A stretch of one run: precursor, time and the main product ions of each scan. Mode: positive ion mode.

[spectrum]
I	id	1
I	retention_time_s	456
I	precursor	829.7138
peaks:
115.111 Th / 37 | 117.090 Th / 16 | 173.153 Th / 100 |
174.158 Th / 25 | 231.196 Th / 63 | 232.200 Th / 11 |
233.176 Th / 17 | 269.713 Th / 9 | 289.236 Th / 19 |
291.214 Th / 8 | 309.223 Th / 11 | 309.283 Th / 14 |
347.279 Th / 14 | 348.276 Th / 14

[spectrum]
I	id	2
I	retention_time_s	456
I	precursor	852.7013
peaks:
173.159 Th / 17 | 213.059 Th / 18 | 231.189 Th / 24 |
271.159 Th / 16 | 288.053 Th / 17 | 337.109 Th / 31 |
389.259 Th / 17 | 563.379 Th / 19 | 681.451 Th / 17 |
848.659 Th / 100 | 849.529 Th / 21 | 849.662 Th / 44 |
850.658 Th / 26 | 850.866 Th / 23

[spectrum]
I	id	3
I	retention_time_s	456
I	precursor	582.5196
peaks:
133.086 Th / 5 | 177.115 Th / 6 | 283.263 Th / 100 |
284.267 Th / 23 | 285.272 Th / 5 | 565.432 Th / 24 |
566.432 Th / 14

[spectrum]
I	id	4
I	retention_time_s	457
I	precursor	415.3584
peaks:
115.108 Th / 42 | 116.114 Th / 24 | 117.093 Th / 44 |
118.093 Th / 33 | 173.152 Th / 30 | 175.133 Th / 68 |
224.182 Th / 25 | 233.174 Th / 100 | 289.245 Th / 24 |
366.409 Th / 31 | 378.415 Th / 27 | 396.419 Th / 91 |
397.431 Th / 90 | 413.280 Th / 27

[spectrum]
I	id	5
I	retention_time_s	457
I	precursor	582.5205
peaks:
281.247 Th / 4 | 283.264 Th / 100 | 284.267 Th / 21 |
415.346 Th / 4 | 565.433 Th / 28 | 566.434 Th / 13 |
567.450 Th / 6 | 568.436 Th / 5

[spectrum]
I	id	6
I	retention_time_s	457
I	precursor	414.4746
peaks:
108.085 Th / 7 | 115.110 Th / 7 | 117.089 Th / 52 |
118.094 Th / 9 | 133.101 Th / 9 | 173.154 Th / 11 |
175.133 Th / 38 | 231.159 Th / 8 | 233.175 Th / 19 |
353.408 Th / 9 | 378.401 Th / 14 | 379.412 Th / 16 |
396.419 Th / 100 | 397.424 Th / 20

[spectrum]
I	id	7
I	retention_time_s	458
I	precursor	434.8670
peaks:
173.152 Th / 30 | 174.158 Th / 14 | 185.132 Th / 28 |
203.112 Th / 23 | 214.153 Th / 54 | 231.197 Th / 17 |
232.130 Th / 31 | 272.193 Th / 24 | 289.233 Th / 15 |
301.217 Th / 21 | 347.167 Th / 24 | 423.830 Th / 28 |
424.328 Th / 21 | 426.304 Th / 100

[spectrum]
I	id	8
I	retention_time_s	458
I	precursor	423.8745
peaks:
115.111 Th / 66 | 117.089 Th / 30 | 173.153 Th / 100 |
174.155 Th / 32 | 175.132 Th / 26 | 214.157 Th / 35 |
231.195 Th / 52 | 233.173 Th / 53 | 243.175 Th / 33 |
261.706 Th / 22 | 269.719 Th / 26 | 313.203 Th / 27 |
369.267 Th / 23 | 405.323 Th / 25

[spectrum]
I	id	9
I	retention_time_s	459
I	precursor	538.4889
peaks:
117.092 Th / 6 | 123.947 Th / 5 | 175.137 Th / 8 |
176.133 Th / 4 | 177.112 Th / 7 | 203.891 Th / 6 |
283.171 Th / 4 | 283.261 Th / 100 | 284.266 Th / 28 |
285.267 Th / 7 | 467.127 Th / 5 | 506.378 Th / 5 |
521.402 Th / 18 | 522.404 Th / 9

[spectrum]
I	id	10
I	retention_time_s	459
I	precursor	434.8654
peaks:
115.110 Th / 47 | 173.152 Th / 82 | 185.136 Th / 31 |
214.154 Th / 68 | 243.176 Th / 42 | 249.099 Th / 33 |
269.720 Th / 29 | 272.196 Th / 46 | 289.131 Th / 38 |
347.173 Th / 40 | 424.331 Th / 64 | 426.309 Th / 100 |
426.808 Th / 86 | 427.307 Th / 28

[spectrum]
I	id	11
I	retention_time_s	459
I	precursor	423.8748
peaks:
115.112 Th / 56 | 117.091 Th / 38 | 173.153 Th / 100 |
175.133 Th / 30 | 185.134 Th / 27 | 214.157 Th / 47 |
231.198 Th / 44 | 232.198 Th / 14 | 233.173 Th / 25 |
243.177 Th / 23 | 269.719 Th / 21 | 289.239 Th / 28 |
301.215 Th / 18 | 307.253 Th / 15

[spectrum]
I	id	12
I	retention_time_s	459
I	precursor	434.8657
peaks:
115.110 Th / 67 | 173.154 Th / 78 | 175.134 Th / 26 |
185.133 Th / 43 | 214.156 Th / 44 | 231.193 Th / 23 |
243.171 Th / 31 | 272.197 Th / 26 | 283.260 Th / 49 |
423.825 Th / 37 | 424.334 Th / 37 | 424.828 Th / 29 |
426.306 Th / 100 | 426.807 Th / 41

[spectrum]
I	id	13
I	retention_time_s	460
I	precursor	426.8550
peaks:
115.112 Th / 100 | 173.155 Th / 100 | 174.155 Th / 43 |
175.133 Th / 24 | 185.133 Th / 28 | 214.157 Th / 45 |
231.194 Th / 22 | 232.197 Th / 22 | 233.178 Th / 35 |
234.179 Th / 24 | 243.176 Th / 19 | 272.198 Th / 34 |
289.241 Th / 22 | 424.836 Th / 25

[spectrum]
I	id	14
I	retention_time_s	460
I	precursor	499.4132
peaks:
105.036 Th / 86 | 155.122 Th / 83 | 177.093 Th / 69 |
177.114 Th / 76 | 179.136 Th / 69 | 181.084 Th / 69 |
272.074 Th / 72 | 285.273 Th / 90 | 313.272 Th / 76 |
337.116 Th / 100 | 337.224 Th / 83 | 386.127 Th / 69 |
386.330 Th / 69 | 468.822 Th / 72

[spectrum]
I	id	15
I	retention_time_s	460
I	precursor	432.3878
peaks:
115.111 Th / 47 | 173.155 Th / 77 | 214.157 Th / 27 |
231.195 Th / 32 | 243.174 Th / 30 | 249.100 Th / 23 |
269.719 Th / 30 | 272.198 Th / 36 | 283.263 Th / 21 |
307.142 Th / 24 | 423.830 Th / 79 | 424.333 Th / 36 |
426.305 Th / 100 | 426.809 Th / 37

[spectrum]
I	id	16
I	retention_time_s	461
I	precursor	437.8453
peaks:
115.110 Th / 40 | 130.954 Th / 62 | 160.995 Th / 35 |
173.152 Th / 100 | 185.136 Th / 39 | 214.154 Th / 71 |
231.194 Th / 39 | 244.179 Th / 35 | 261.163 Th / 35 |
426.301 Th / 88 | 426.806 Th / 52 | 427.309 Th / 87 |
434.792 Th / 49 | 435.288 Th / 58

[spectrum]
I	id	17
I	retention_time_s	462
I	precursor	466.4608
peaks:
117.092 Th / 9 | 125.136 Th / 8 | 133.086 Th / 17 |
134.090 Th / 18 | 177.116 Th / 13 | 178.118 Th / 8 |
211.246 Th / 8 | 239.149 Th / 37 | 240.144 Th / 8 |
255.273 Th / 11 | 405.364 Th / 9 | 445.269 Th / 15 |
449.384 Th / 100 | 450.385 Th / 42

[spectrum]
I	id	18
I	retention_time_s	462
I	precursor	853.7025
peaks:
851.608 Th / 100

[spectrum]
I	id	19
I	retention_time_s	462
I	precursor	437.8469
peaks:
115.111 Th / 47 | 173.151 Th / 64 | 215.145 Th / 50 |
217.091 Th / 39 | 222.139 Th / 44 | 231.195 Th / 83 |
243.176 Th / 42 | 272.192 Th / 69 | 284.192 Th / 41 |
426.304 Th / 100 | 426.811 Th / 64 | 427.307 Th / 100 |
434.799 Th / 45 | 435.301 Th / 70

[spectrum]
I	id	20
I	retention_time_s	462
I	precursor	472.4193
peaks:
95.081 Th / 100 | 115.004 Th / 96 | 124.900 Th / 83 |
161.061 Th / 83 | 169.125 Th / 83 | 212.949 Th / 91 |
217.194 Th / 96 | 307.095 Th / 96 | 359.293 Th / 87 |
363.890 Th / 100 | 377.127 Th / 87 | 434.286 Th / 91 |
441.287 Th / 87 | 454.346 Th / 87

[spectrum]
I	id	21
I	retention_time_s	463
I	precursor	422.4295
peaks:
115.114 Th / 6 | 117.091 Th / 5 | 133.087 Th / 14 |
173.156 Th / 5 | 174.156 Th / 4 | 177.110 Th / 9 |
193.138 Th / 6 | 195.122 Th / 41 | 196.127 Th / 6 |
211.242 Th / 5 | 299.292 Th / 5 | 405.357 Th / 100 |
406.360 Th / 21 | 407.368 Th / 9

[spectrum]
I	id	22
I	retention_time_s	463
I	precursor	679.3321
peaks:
337.105 Th / 54 | 338.105 Th / 16 | 339.096 Th / 4 |
365.136 Th / 100 | 366.139 Th / 24 | 367.139 Th / 6

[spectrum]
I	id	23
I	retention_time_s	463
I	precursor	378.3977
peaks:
105.034 Th / 9 | 111.114 Th / 9 | 113.131 Th / 10 |
133.086 Th / 34 | 141.163 Th / 13 | 151.095 Th / 100 |
152.099 Th / 11 | 155.183 Th / 7 | 185.008 Th / 8 |
219.020 Th / 8 | 250.133 Th / 9 | 263.169 Th / 9 |
361.331 Th / 31 | 362.334 Th / 21

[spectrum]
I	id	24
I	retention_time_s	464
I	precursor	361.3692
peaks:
105.033 Th / 18 | 106.037 Th / 7 | 133.088 Th / 5 |
151.096 Th / 4 | 163.075 Th / 100 | 164.079 Th / 8

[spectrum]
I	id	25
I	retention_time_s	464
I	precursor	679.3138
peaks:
337.105 Th / 57 | 338.108 Th / 14 | 365.136 Th / 100 |
366.138 Th / 21

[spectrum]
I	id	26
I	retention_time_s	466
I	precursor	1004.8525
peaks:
101.100 Th / 64 | 103.048 Th / 50 | 157.122 Th / 66 |
159.139 Th / 55 | 187.110 Th / 61 | 215.169 Th / 93 |
267.164 Th / 50 | 331.250 Th / 82 | 401.071 Th / 52 |
407.311 Th / 52 | 640.256 Th / 55 | 707.506 Th / 55 |
967.650 Th / 57 | 968.669 Th / 100

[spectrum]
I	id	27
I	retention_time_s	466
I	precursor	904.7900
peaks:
115.112 Th / 75 | 173.151 Th / 42 | 195.980 Th / 43 |
213.931 Th / 45 | 217.179 Th / 43 | 231.194 Th / 91 |
277.209 Th / 43 | 289.236 Th / 100 | 357.840 Th / 43 |
412.277 Th / 49 | 481.380 Th / 51 | 698.297 Th / 49 |
829.629 Th / 60 | 901.624 Th / 58

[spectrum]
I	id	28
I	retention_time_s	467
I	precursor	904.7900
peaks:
115.110 Th / 24 | 145.109 Th / 12 | 154.165 Th / 10 |
159.136 Th / 15 | 173.155 Th / 100 | 174.159 Th / 18 |
191.167 Th / 16 | 231.194 Th / 46 | 233.173 Th / 14 |
347.278 Th / 17 | 405.322 Th / 14 | 887.663 Th / 14 |
888.670 Th / 17 | 896.261 Th / 13

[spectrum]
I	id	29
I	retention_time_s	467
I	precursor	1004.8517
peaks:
115.078 Th / 33 | 157.094 Th / 38 | 157.131 Th / 37 |
175.127 Th / 33 | 301.101 Th / 37 | 307.099 Th / 42 |
337.117 Th / 42 | 366.139 Th / 40 | 382.812 Th / 35 |
529.314 Th / 35 | 632.422 Th / 43 | 843.008 Th / 38 |
967.665 Th / 100 | 1001.109 Th / 40

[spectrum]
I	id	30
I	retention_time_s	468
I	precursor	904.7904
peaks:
115.074 Th / 27 | 115.110 Th / 20 | 117.092 Th / 23 |
159.139 Th / 49 | 173.153 Th / 100 | 175.133 Th / 17 |
177.140 Th / 22 | 231.195 Th / 73 | 233.172 Th / 19 |
289.235 Th / 54 | 291.211 Th / 18 | 337.101 Th / 15 |
347.272 Th / 20 | 887.655 Th / 47

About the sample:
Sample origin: Homo sapiens
Mass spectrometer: maXis
Sample: material: skin swab
Data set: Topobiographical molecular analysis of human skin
